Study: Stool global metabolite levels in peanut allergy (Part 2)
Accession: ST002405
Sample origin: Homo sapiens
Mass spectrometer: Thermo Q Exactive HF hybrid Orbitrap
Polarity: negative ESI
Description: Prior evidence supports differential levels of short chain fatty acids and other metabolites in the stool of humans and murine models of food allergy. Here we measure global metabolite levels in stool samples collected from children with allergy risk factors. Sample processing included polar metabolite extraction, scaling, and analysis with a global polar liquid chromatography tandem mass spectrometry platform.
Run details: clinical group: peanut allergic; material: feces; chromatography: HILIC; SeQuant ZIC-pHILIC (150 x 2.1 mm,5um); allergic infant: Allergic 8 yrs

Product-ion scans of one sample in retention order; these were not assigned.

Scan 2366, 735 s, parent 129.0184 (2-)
mz: [85.0285,101.0235,129.0186]
intensity: [1.00,0.44,0.66]

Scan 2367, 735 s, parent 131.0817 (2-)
mz: [54.1228,57.0925,58.9321,64.4119,65.4134,70.7365,71.0076,73.6967,73.7679,73.7789,73.9089,74.0242,77.0632,77.1730,77.9394,80.6575,84.1774,84.3062,88.0313,89.1358,131.0817,133.9481]
intensity: [0.01,0.01,0.01,0.02,0.01,0.02,0.01,0.01,0.01,0.02,0.01,0.01,0.02,0.01,0.02,0.01,0.02,0.02,0.01,0.01,1.00,0.02]

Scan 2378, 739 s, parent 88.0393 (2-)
mz: [58.9313,64.7257,76.3867,77.9369,79.9822,83.4869,83.5982,83.6315,88.0395,91.5314,96.3309,107.8714]
intensity: [0.02,0.01,0.02,0.02,0.02,0.02,0.02,0.02,1.00,0.02,0.02,0.02]

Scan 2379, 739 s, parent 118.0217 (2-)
mz: [73.0286,74.0318,100.0111,107.8729,118.0218]
intensity: [0.37,1.00,0.14,0.04,0.43]

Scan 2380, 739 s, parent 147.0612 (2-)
mz: [57.0335,85.0285,101.0235,103.0391,129.0186]
intensity: [0.12,0.20,0.15,0.19,1.00]

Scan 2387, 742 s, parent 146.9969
mz: [57.0335,85.0285,101.0235,103.0391,129.0186]
intensity: [0.11,0.20,0.15,0.17,1.00]

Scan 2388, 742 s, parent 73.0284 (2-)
mz: [58.9367,62.0025,73.0285,76.3869,82.6406,83.1309,83.1520,83.4638,83.4988]
intensity: [0.01,0.01,1.00,0.01,0.01,0.01,0.01,0.01,0.01]

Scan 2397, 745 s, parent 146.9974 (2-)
mz: [57.0335,85.0285,101.0235,103.0391,129.0185]
intensity: [0.13,0.22,0.15,0.19,1.00]

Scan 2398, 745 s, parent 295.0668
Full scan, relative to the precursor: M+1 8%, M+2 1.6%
mz: [57.0332,87.0077,111.0079,129.0185,147.0293,173.0088,295.0678]
intensity: [0.04,0.08,1.00,0.14,0.50,0.19,0.26]

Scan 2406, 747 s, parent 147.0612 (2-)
mz: [57.0335,85.0285,101.0235,103.0391,129.0186]
intensity: [0.10,0.19,0.15,0.19,1.00]

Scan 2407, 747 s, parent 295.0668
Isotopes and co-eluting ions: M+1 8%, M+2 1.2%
mz: [87.0078,111.0079,129.0185,147.0293,173.0088,295.0679]
intensity: [0.11,1.00,0.09,0.33,0.23,0.24]

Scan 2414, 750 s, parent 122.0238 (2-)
mz: [58.0800,64.4170,67.9641,70.8176,70.8267,70.9127,71.0556,71.6091,73.8109,77.0551,77.0666,77.1126,77.9440,78.0336,84.2808,84.3095,94.0288,119.4142,122.0239,125.6517]
intensity: [0.07,0.08,0.10,0.09,0.07,0.11,0.08,0.08,0.08,0.08,0.11,0.13,0.11,0.41,0.10,0.08,0.77,0.08,1.00,0.08]

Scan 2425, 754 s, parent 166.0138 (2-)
mz: [78.0338,79.9563,94.0290,122.0239,166.0146]
intensity: [0.05,0.08,0.05,1.00,0.06]

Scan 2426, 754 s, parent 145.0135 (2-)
mz: [50.0565,50.6191,56.9947,70.1635,70.2831,70.6936,71.4165,73.0282,73.6466,73.9591,76.2815,87.2915,87.5190,100.4374,101.0234,107.8732,121.7806,145.0136]
intensity: [0.05,0.05,0.07,0.06,0.05,0.06,0.05,0.05,0.05,0.05,0.07,0.07,0.06,0.06,1.00,0.07,0.07,0.21]

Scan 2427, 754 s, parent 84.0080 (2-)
mz: [54.1278,59.1872,70.7264,73.3382,73.6944,76.9341,76.9925,80.4546,86.3584]
intensity: [0.85,0.64,0.75,0.66,0.83,1.00,0.81,0.86,0.76]

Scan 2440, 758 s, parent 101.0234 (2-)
mz: [52.6367,56.9947,58.9319,60.0198,60.9920,65.1148,67.9012,70.9537,73.1692,73.8567,76.7988,77.9374,86.3597,96.2169,101.0231]
intensity: [0.05,1.00,0.07,0.06,0.46,0.06,0.06,0.06,0.06,0.06,0.07,0.09,0.10,0.08,0.36]

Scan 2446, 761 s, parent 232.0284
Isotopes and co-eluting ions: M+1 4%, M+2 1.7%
mz: [82.0287,102.9850,116.0166,128.0168]
intensity: [0.13,0.07,1.00,0.43]

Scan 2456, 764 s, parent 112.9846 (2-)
mz: [68.9947,112.9849]
intensity: [1.00,0.05]

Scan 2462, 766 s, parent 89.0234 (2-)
mz: [51.3575,54.1224,58.9309,67.5185,68.6114,70.4753,71.0125,73.4444,73.4865,73.4989,73.5034,73.5282,73.5504,73.5559,76.6090,76.7169,76.7913,86.3561,87.0078,89.0234,91.7782,92.0257,107.8702]
intensity: [0.01,0.01,0.01,0.01,0.01,0.01,0.01,0.01,0.01,0.01,0.01,0.01,0.01,0.01,0.01,0.01,0.01,0.01,0.01,1.00,0.01,0.01,0.01]

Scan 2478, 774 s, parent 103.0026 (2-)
mz: [59.0128,103.0027]
intensity: [1.00,0.09]

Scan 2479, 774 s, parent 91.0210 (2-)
mz: [59.9663,74.9898,75.9613,91.0212,93.0004]
intensity: [0.11,1.00,0.05,0.17,0.68]

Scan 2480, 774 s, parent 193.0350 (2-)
mz: [57.0333,58.9314,59.0127,71.0127,72.9921,73.0282,76.1252,77.9346,83.4658,85.0285,86.3532,87.0074,89.0235,96.2135,96.2199,101.0233,103.0028,113.0235,131.0335,133.0132,157.0133,175.0244,184.6490,193.0353]
intensity: [0.06,0.04,0.90,0.74,1.00,0.24,0.04,0.05,0.04,0.38,0.04,0.05,0.34,0.05,0.05,0.31,0.28,0.93,0.21,0.16,0.05,0.15,0.05,0.66]

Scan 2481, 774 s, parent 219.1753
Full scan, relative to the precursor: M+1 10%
mz: [58.9325,76.9614,76.9659,88.0770,96.8817,105.0028,133.0648,155.9826,159.0626,219.1755]
intensity: [0.01,0.01,0.01,0.01,0.01,0.01,0.01,0.01,0.01,1.00]

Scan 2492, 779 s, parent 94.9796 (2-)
mz: [76.9690,94.9797]
intensity: [1.00,0.42]

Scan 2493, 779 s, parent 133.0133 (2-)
mz: [71.0128,72.9921,89.0231,115.0028,133.0135]
intensity: [0.48,0.12,0.07,1.00,0.47]

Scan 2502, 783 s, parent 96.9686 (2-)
mz: [78.9580,96.9683]
intensity: [1.00,0.15]

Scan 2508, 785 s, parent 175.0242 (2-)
mz: [57.0335,68.9946,69.0335,70.7824,78.9577,84.0440,85.0280,87.0442,101.0235,112.9842,113.0235,131.0343,133.9942,145.0134,156.2893,175.0245,184.6615]
intensity: [0.74,0.06,0.24,0.04,0.07,0.04,0.15,1.00,0.57,0.13,0.41,1.00,0.05,0.06,0.06,0.45,0.05]

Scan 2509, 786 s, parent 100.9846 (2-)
mz: [52.0850,56.9948,58.9354,60.9920,70.6975,73.3636,76.2517,76.3439,77.9431,79.9839,83.4336,96.2018,96.2221,107.9472]
intensity: [0.04,1.00,0.05,0.57,0.05,0.04,0.05,0.06,0.06,0.05,0.06,0.05,0.06,0.04]

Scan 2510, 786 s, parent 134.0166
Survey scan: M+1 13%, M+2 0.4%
mz: [71.0124,72.0161,107.8789,116.0062,134.0167]
intensity: [0.12,0.39,0.04,1.00,0.48]

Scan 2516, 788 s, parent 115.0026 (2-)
mz: [51.7421,54.1285,58.9375,70.7012,70.7054,71.0128,73.7425,76.9318,76.9528,77.0333,77.1929,80.3886,90.8154,96.2301,107.8836,112.6997,115.0024,121.7899,125.6462,133.9868]
intensity: [0.05,0.05,0.06,0.07,0.06,1.00,0.07,0.07,0.06,0.06,0.06,0.07,0.05,0.06,0.06,0.06,0.18,0.08,0.05,0.10]

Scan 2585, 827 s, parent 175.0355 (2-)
mz: [88.0395,115.0028,132.0295]
intensity: [0.19,0.06,1.00]

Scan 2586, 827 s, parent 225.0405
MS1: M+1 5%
mz: [59.0128,66.0339,109.0398,109.0640,115.0026,121.0287,135.0438,137.0603,181.0464,181.0637,225.0401]
intensity: [0.07,0.21,0.75,0.03,0.07,0.08,0.04,0.17,0.03,0.19,1.00]

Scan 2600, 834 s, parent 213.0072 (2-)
mz: [79.9563,80.9642,101.0235,131.0342,213.0075]
intensity: [0.03,0.37,0.08,0.14,1.00]

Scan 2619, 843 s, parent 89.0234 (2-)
mz: [50.7038,54.1211,54.1238,55.7065,58.9309,64.4109,70.5894,70.6154,70.6208,70.6879,71.0125,73.4659,73.6231,73.6611,76.7207,76.8610,76.9015,77.9355,84.0536,87.0078,89.0235,92.0147,92.2108,101.6378,101.6806]
intensity: [0.01,0.01,0.01,0.01,0.01,0.01,0.01,0.01,0.01,0.01,0.04,0.01,0.01,0.01,0.01,0.01,0.01,0.01,0.01,0.01,1.00,0.01,0.01,0.01,0.01]

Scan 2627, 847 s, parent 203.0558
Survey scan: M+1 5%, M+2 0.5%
mz: [71.0127,95.0491,97.0650,113.0235,115.0757,125.0236,141.0550,159.0653,185.0452,203.0560]
intensity: [0.04,0.06,0.05,0.13,0.08,0.10,0.55,0.04,1.00,0.63]

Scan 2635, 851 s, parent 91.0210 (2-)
mz: [59.9662,74.9898,75.9614,91.0212,93.0004]
intensity: [0.11,1.00,0.04,0.17,0.68]

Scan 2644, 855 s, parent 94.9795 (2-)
mz: [76.9690,94.9796]
intensity: [1.00,0.44]

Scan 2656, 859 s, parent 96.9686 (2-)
mz: [78.9580,96.9683]
intensity: [1.00,0.17]

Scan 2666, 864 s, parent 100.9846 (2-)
mz: [56.9947,58.9387,60.9921,65.0277,73.7014,73.7199,76.8260,76.9090,76.9419,76.9619,76.9767,77.9478,80.3662,84.0623,84.1344,107.0455,107.8879]
intensity: [1.00,0.05,0.42,0.04,0.04,0.04,0.05,0.04,0.05,0.05,0.05,0.06,0.05,0.05,0.05,0.05,0.04]

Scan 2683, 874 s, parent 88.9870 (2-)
mz: [60.9921,71.0126,76.7771,76.7822,87.0074,88.9871]
intensity: [1.00,0.10,0.04,0.05,0.05,0.64]

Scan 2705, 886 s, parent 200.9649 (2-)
mz: [88.9871,110.9691]
intensity: [0.47,1.00]

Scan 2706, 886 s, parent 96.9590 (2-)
mz: [78.9581,79.9563,96.9592]
intensity: [0.80,0.08,1.00]

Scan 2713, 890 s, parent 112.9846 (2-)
mz: [68.9947,112.9840]
intensity: [1.00,0.06]

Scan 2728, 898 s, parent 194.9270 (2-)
mz: [96.9592]
intensity: [1.00]

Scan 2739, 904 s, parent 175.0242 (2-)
mz: [69.0335,87.0441,113.0234,131.0340,156.9258,157.0137,175.0244]
intensity: [0.17,0.23,0.09,0.13,0.04,1.00,0.23]

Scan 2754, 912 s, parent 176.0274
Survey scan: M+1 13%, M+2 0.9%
mz: [69.0336,70.0368,87.0442,88.0474,114.0268,132.0378,158.0171,176.0279]
intensity: [0.06,0.10,0.06,0.10,0.06,0.06,1.00,0.23]

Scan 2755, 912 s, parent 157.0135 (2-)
mz: [69.0335,71.0128,90.9703,113.0235,157.0137]
intensity: [1.00,0.14,0.05,0.27,0.44]

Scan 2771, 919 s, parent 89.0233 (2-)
mz: [51.1322,58.9353,60.9920,66.5708,71.0129,75.9315,79.7201,79.7480,79.8666,83.3942,83.7627,83.8759,87.0074,89.0235,91.7287,100.8927,101.1959,107.8809]
intensity: [0.01,0.01,0.02,0.01,0.01,0.01,0.01,0.01,0.01,0.01,0.01,0.01,0.02,1.00,0.01,0.01,0.01,0.01]

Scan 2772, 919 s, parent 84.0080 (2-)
mz: [51.7877,54.1282,55.7494,65.1066,65.1927,67.8348,70.5764,70.6734,70.6965,70.7697,73.7083,73.7134,73.8199,76.7966,76.9479,77.0369,77.0674,86.3614,97.2981]
intensity: [0.72,0.90,0.69,0.71,0.65,0.99,0.83,0.93,0.80,0.82,0.76,0.80,0.75,0.88,1.00,0.84,0.97,0.82,0.80]

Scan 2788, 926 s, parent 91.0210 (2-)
mz: [59.9663,74.9898,75.9611,91.0212,93.0004]
intensity: [0.12,1.00,0.05,0.17,0.71]

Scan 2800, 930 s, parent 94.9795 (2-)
mz: [76.9691,94.9797]
intensity: [1.00,0.41]
